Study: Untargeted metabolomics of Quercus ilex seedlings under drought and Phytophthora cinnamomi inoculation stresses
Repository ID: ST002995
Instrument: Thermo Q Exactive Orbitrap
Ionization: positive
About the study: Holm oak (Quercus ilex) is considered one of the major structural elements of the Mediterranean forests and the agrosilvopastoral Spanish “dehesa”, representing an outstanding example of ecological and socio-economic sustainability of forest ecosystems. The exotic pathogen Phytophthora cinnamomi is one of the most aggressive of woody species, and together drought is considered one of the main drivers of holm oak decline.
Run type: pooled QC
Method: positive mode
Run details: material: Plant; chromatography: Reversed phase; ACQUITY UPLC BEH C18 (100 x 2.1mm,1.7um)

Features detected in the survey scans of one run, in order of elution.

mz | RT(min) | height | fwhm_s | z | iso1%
181.0858 | 5.80 | 9.4e5 | 6 | - | -
556.2026 | 5.80 | 9.0e5 | 4 | - | -
429.1726 | 5.81 | 5.4e6 | 3 | 1 | 20
503.2091 | 5.81 | 2.8e6 | 9 | 1 | 26
109.0646 | 5.81 | 2.3e6 | 5 | - | -
389.1797 | 5.81 | 1.4e6 | 6 | - | -
424.2171 | 5.81 | 1.2e6 | 3 | - | -
555.2040 | 5.81 | 1.1e6 | 3 | - | -
137.1323 | 5.82 | 4.7e6 | 4 | - | -
401.2867 | 5.82 | 3.4e6 | 4 | 1 | 19
489.2310 | 5.82 | 2.6e6 | 5 | 1 | 24
155.1427 | 5.82 | 1.9e6 | 4 | - | -
427.1571 | 5.82 | 1.3e6 | 4 | - | -
343.1355 | 5.82 | 1.2e6 | 3 | - | -
81.0697 | 5.82 | 1.0e6 | 6 | - | -
437.1224 | 5.84 | 2.7e6 | 3 | - | -
245.0855 | 5.84 | 2.4e6 | 4 | 2 | 25
444.2221 | 5.84 | 1.9e6 | 3 | - | -
517.2249 | 5.84 | 1.2e6 | 5 | - | -
249.1117 | 5.85 | 6.7e6 | 4 | - | -
415.1956 | 5.85 | 5.6e6 | 4 | 1 | 20
409.1827 | 5.85 | 5.3e6 | 4 | 1 | 21
447.1466 | 5.85 | 4.9e6 | 3 | - | -
547.2353 | 5.85 | 4.4e6 | 4 | 1 | 30
579.2193 | 5.85 | 4.3e6 | 4 | 1 | 31
593.1642 | 5.85 | 2.8e6 | 3 | 1 | 29
397.1851 | 5.85 | 2.7e6 | 5 | - | -
263.1250 | 5.85 | 2.0e6 | 2 | - | -
241.1430 | 5.85 | 2.0e6 | 3 | - | -
434.2742 | 5.85 | 1.6e6 | 2 | - | -
442.1912 | 5.85 | 1.3e6 | 3 | - | -
492.2067 | 5.85 | 1.3e6 | 3 | - | -
525.2534 | 5.85 | 1.2e6 | 5 | - | -
273.1668 | 5.85 | 1.2e6 | 8 | - | -
267.1223 | 5.85 | 1.2e6 | 3 | - | -
379.1745 | 5.85 | 1.0e6 | 5 | - | -
435.1641 | 5.85 | 9.8e5 | 4 | - | -
191.1427 | 5.86 | 8.9e6 | 5 | 1 | 15
133.1009 | 5.86 | 4.8e6 | 5 | 1 | 12
163.1325 | 5.86 | 4.4e6 | 4 | - | -
406.2429 | 5.86 | 3.3e6 | 3 | - | -
471.1830 | 5.86 | 2.8e6 | 6 | 1 | 18
173.1322 | 5.86 | 2.8e6 | 5 | - | -
432.1645 | 5.86 | 1.7e6 | 3 | - | -
147.1165 | 5.86 | 1.6e6 | 5 | - | -
238.1409 | 5.86 | 1.5e6 | 2 | - | -
493.1673 | 5.86 | 1.4e6 | 3 | - | -
471.0890 | 5.86 | 1.4e6 | 3 | - | -
389.2163 | 5.86 | 1.2e6 | 4 | - | -
525.2305 | 5.86 | 9.9e5 | 4 | - | -
216.1591 | 5.88 | 4.9e6 | 4 | - | -
449.1071 | 5.88 | 2.2e6 | 3 | - | -
114.0911 | 5.88 | 2.1e6 | 5 | - | -
233.0780 | 5.88 | 1.2e6 | 3 | - | -
569.2796 | 5.89 | 6.3e6 | 4 | 1 | 27
302.6905 | 5.89 | 5.5e6 | 3 | 2 | 30
209.1144 | 5.89 | 5.1e6 | 4 | - | -
611.4845 | 5.89 | 4.2e6 | 3 | 1 | 35
583.4534 | 5.89 | 3.5e6 | 3 | 1 | 36
653.1101 | 5.89 | 3.0e6 | 3 | 1 | 38
294.7083 | 5.89 | 2.8e6 | 3 | - | -
586.3059 | 5.89 | 2.4e6 | 5 | 1 | 27
304.1169 | 5.89 | 1.9e6 | 5 | - | -
604.3821 | 5.89 | 9.0e5 | 3 | - | -
219.1012 | 5.90 | 4.9e6 | 4 | 1 | 12
435.2220 | 5.90 | 3.9e6 | 4 | 1 | 21
479.1880 | 5.90 | 1.6e6 | 4 | - | -
539.2689 | 5.90 | 1.6e6 | 3 | - | -
163.1114 | 5.90 | 1.4e6 | 4 | - | -
396.3089 | 5.90 | 1.2e6 | 3 | - | -
453.1729 | 5.90 | 1.0e6 | 3 | - | -
237.0879 | 5.90 | 8.6e5 | 10 | - | -
561.2510 | 5.92 | 4.2e6 | 4 | 1 | 30
461.8560 | 5.92 | 1.6e6 | 3 | - | -
472.8471 | 5.92 | 1.5e6 | 3 | - | -
233.1169 | 5.92 | 1.1e6 | 3 | - | -
462.1752 | 5.92 | 1.1e6 | 2 | - | -
283.1536 | 5.92 | 1.0e6 | 4 | - | -
627.2403 | 5.93 | 5.2e6 | 4 | 1 | 35
350.2168 | 5.93 | 4.9e6 | 4 | 1 | 16
459.1255 | 5.93 | 3.7e6 | 3 | - | -
485.1986 | 5.93 | 2.3e6 | 7 | 1 | 22
449.0707 | 5.93 | 2.0e6 | 3 | - | -
207.1015 | 5.93 | 1.9e6 | 4 | - | -
299.1485 | 5.93 | 1.5e6 | 6 | - | -
419.3114 | 5.93 | 1.2e6 | 3 | - | -
107.0488 | 5.93 | 1.2e6 | 7 | - | -
391.1736 | 5.93 | 1.1e6 | 4 | - | -
407.1694 | 5.93 | 1.1e6 | 7 | - | -
451.1566 | 5.95 | 5.5e6 | 4 | 1 | 25
413.1200 | 5.95 | 4.5e6 | 3 | 1 | 22
547.2142 | 5.95 | 4.2e6 | 7 | 1 | 30
321.1304 | 5.95 | 3.7e6 | 3 | - | -
413.1776 | 5.95 | 3.6e6 | 3 | 1 | 21
391.1381 | 5.95 | 3.3e6 | 3 | - | -
401.2867 | 5.95 | 3.0e6 | 4 | - | -
408.1642 | 5.95 | 2.7e6 | 3 | - | -
503.2092 | 5.95 | 1.8e6 | 7 | 1 | 28
531.2402 | 5.95 | 1.6e6 | 4 | - | -
405.1287 | 5.95 | 1.3e6 | 4 | - | -
379.3048 | 5.95 | 1.2e6 | 3 | - | -
293.1015 | 5.95 | 1.0e6 | 4 | - | -
421.1463 | 5.95 | 8.5e5 | 7 | - | -
107.0853 | 5.96 | 6.9e6 | 4 | - | -
595.2137 | 5.96 | 5.5e6 | 4 | 1 | 30
177.1634 | 5.96 | 4.8e6 | 4 | - | -
347.1484 | 5.96 | 4.7e6 | 4 | - | -
399.2710 | 5.96 | 4.6e6 | 4 | 1 | 23
345.1327 | 5.96 | 4.3e6 | 4 | - | -
397.2190 | 5.96 | 4.1e6 | 3 | - | -
195.1741 | 5.96 | 3.4e6 | 4 | - | -
95.0853 | 5.96 | 2.5e6 | 3 | - | -
193.1194 | 5.96 | 2.3e6 | 3 | - | -
165.1271 | 5.96 | 1.4e6 | 4 | - | -
93.0697 | 5.96 | 1.4e6 | 5 | - | -
427.1568 | 5.96 | 1.0e6 | 4 | - | -
508.2142 | 5.96 | 9.5e5 | 4 | - | -
149.1322 | 5.97 | 7.6e6 | 3 | - | -
251.1613 | 5.97 | 6.2e6 | 6 | 1 | 12
135.0801 | 5.97 | 4.9e6 | 4 | - | -
375.1432 | 5.97 | 3.9e6 | 4 | - | -
173.1322 | 5.97 | 2.7e6 | 4 | - | -
163.1478 | 5.97 | 2.5e6 | 3 | - | -
138.0992 | 5.97 | 2.4e6 | 3 | - | -
455.1581 | 5.97 | 2.3e6 | 3 | - | -
507.1126 | 5.97 | 2.1e6 | 3 | - | -
409.1617 | 5.97 | 2.1e6 | 2 | - | -
424.1169 | 5.97 | 2.0e6 | 3 | - | -
417.2113 | 5.97 | 1.7e6 | 9 | - | -
237.0753 | 5.97 | 1.6e6 | 3 | - | -
105.0697 | 5.97 | 1.3e6 | 5 | - | -
392.2638 | 5.97 | 1.3e6 | 3 | - | -
561.1936 | 5.97 | 1.1e6 | 8 | - | -
205.1432 | 5.97 | 9.7e5 | 3 | - | -
476.2117 | 5.99 | 2.7e6 | 4 | - | -
452.2482 | 5.99 | 2.2e6 | 8 | 1 | 20
403.1567 | 5.99 | 1.8e6 | 3 | - | -
337.2090 | 5.99 | 1.8e6 | 3 | - | -
147.1166 | 5.99 | 1.7e6 | 5 | - | -
181.0856 | 5.99 | 1.4e6 | 5 | - | -
315.2274 | 5.99 | 1.3e6 | 3 | - | -
385.1630 | 5.99 | 1.1e6 | 5 | - | -
335.1331 | 5.99 | 1.0e6 | 9 | - | -
441.1740 | 5.99 | 9.0e5 | 4 | - | -
477.2112 | 6.00 | 8.3e6 | 3 | 1 | 31
524.2482 | 6.00 | 8.0e6 | 3 | 1 | 30
511.1778 | 6.00 | 7.9e6 | 3 | 1 | 22
227.1637 | 6.00 | 6.5e6 | 4 | 1 | 15
471.0890 | 6.00 | 5.7e6 | 4 | 1 | 22
171.1488 | 6.00 | 5.7e6 | 4 | - | -
249.1457 | 6.00 | 4.9e6 | 4 | - | -
227.1273 | 6.00 | 4.6e6 | 4 | - | -
287.0545 | 6.00 | 4.6e6 | 4 | - | -
193.0493 | 6.00 | 2.6e6 | 4 | - | -
345.1691 | 6.00 | 2.4e6 | 6 | 1 | 23
473.1621 | 6.00 | 2.0e6 | 2 | - | -
221.1169 | 6.00 | 1.8e6 | 4 | - | -
249.1094 | 6.00 | 1.8e6 | 5 | - | -
343.1534 | 6.00 | 1.8e6 | 3 | - | -
441.1901 | 6.00 | 1.6e6 | 3 | - | -
459.1836 | 6.00 | 1.5e6 | 3 | - | -
168.1016 | 6.00 | 1.5e6 | 3 | - | -
591.1740 | 6.00 | 1.1e6 | 3 | - | -
475.1779 | 6.00 | 9.6e5 | 5 | - | -
313.1428 | 6.00 | 9.5e5 | 3 | - | -
177.0907 | 6.00 | 9.3e5 | 3 | - | -
195.0865 | 6.01 | 2.0e6 | 13 | - | -
181.0707 | 6.01 | 2.0e6 | 11 | - | -
205.0834 | 6.01 | 1.8e6 | 3 | - | -
517.2246 | 6.03 | 9.2e6 | 4 | 1 | 24
163.0750 | 6.03 | 7.7e6 | 5 | 1 | 12
211.0962 | 6.03 | 4.0e6 | 4 | - | -
131.0489 | 6.03 | 4.0e6 | 5 | - | -
163.0601 | 6.03 | 3.9e6 | 11 | - | -
340.2590 | 6.03 | 3.4e6 | 3 | 2 | 41
325.1277 | 6.03 | 2.7e6 | 3 | 1 | 18
377.1589 | 6.03 | 2.6e6 | 5 | 1 | 24
327.1585 | 6.03 | 2.3e6 | 4 | 1 | 25
558.2538 | 6.03 | 2.3e6 | 3 | - | -
167.0700 | 6.03 | 2.0e6 | 6 | - | -
495.2427 | 6.03 | 1.7e6 | 3 | - | -
615.1336 | 6.03 | 1.5e6 | 3 | - | -
607.2351 | 6.03 | 1.4e6 | 3 | - | -
512.2693 | 6.03 | 1.3e6 | 3 | - | -
189.0370 | 6.03 | 1.2e6 | 11 | - | -
523.2164 | 6.03 | 1.0e6 | 3 | - | -
545.2562 | 6.03 | 9.1e5 | 4 | - | -
416.7971 | 6.04 | 9.3e6 | 3 | 2 | 48
525.2301 | 6.04 | 2.2e6 | 4 | 1 | 26
810.6052 | 6.04 | 2.2e6 | 3 | 1 | 53
585.1229 | 6.04 | 1.5e6 | 3 | - | -
503.2478 | 6.04 | 1.5e6 | 3 | - | -
527.1363 | 6.04 | 1.4e6 | 3 | - | -
547.2352 | 6.04 | 1.3e6 | 6 | - | -
359.1482 | 6.04 | 1.2e6 | 6 | - | -
211.1689 | 6.05 | 7.7e6 | 3 | 1 | 15
539.2690 | 6.05 | 4.6e6 | 4 | 1 | 26
556.2956 | 6.05 | 2.7e6 | 4 | 1 | 27
289.1118 | 6.05 | 1.8e6 | 4 | - | -
371.1674 | 6.05 | 1.6e6 | 5 | - | -
